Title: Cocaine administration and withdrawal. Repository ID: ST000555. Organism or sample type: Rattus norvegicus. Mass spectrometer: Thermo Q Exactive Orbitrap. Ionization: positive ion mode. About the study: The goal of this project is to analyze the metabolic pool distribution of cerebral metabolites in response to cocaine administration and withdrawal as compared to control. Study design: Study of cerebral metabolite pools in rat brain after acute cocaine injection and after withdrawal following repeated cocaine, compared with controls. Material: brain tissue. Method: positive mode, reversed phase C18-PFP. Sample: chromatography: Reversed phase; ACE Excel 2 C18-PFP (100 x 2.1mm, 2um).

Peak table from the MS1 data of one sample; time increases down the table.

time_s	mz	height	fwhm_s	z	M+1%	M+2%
270	536.0	6.2e4	2	-	-	-
270	909.8	2.9e4	3	-	-	-
271	728.6	5.8e4	2	1	54	-
271	542.5	5.3e4	2	1	24	-
271	322.2	4.1e4	3	-	-	-
271	533.8	3.5e4	2	-	-	-
271	547.0	7.5e4	2	-	-	-
271	552.7	3.4e4	3	-	-	-
272	743.6	1.0e5	1	-	-	-
272	557.8	8.8e4	2	1	36	-
272	548.8	4.7e4	3	1	54	-
272	544.9	3.9e4	3	-	-	-
272	315.2	3.7e4	3	-	-	-
272	331.0	1.2e5	2	-	-	-
272	314.2	7.2e4	3	-	-	-
272	332.0	6.9e4	2	1	37	-
272	564.4	6.0e4	2	1	43	-
272	268.3	4.6e4	3	-	-	-
272	560.1	4.1e4	3	-	-	-
272	553.2	3.3e4	3	-	-	-
272	313.1	3.2e4	7	-	-	-
273	758.1	8.1e4	2	-	-	-
273	568.8	7.4e4	2	-	-	-
273	555.8	6.4e4	2	-	-	-
273	330.1	4.4e4	3	-	-	-
273	192.2	1.3e5	2	-	-	-
273	579.9	8.5e4	2	-	-	-
273	575.6	5.1e4	2	-	-	-
273	571.1	4.4e4	2	-	-	-
273	261.2	3.8e4	4	-	-	-
273	582.4	4.0e4	3	-	-	-
274	889.8	1.2e5	3	1	21	-
274	895.2	1.0e5	3	-	-	-
274	591.0	6.8e4	2	1	33	-
274	586.4	5.9e4	2	-	-	-
274	897.6	4.4e4	2	-	-	-
274	889.2	4.2e4	2	-	-	-
274	910.2	4.0e4	3	-	-	-
274	904.4	3.4e4	3	-	-	-
274	479.8	3.3e4	2	-	-	-
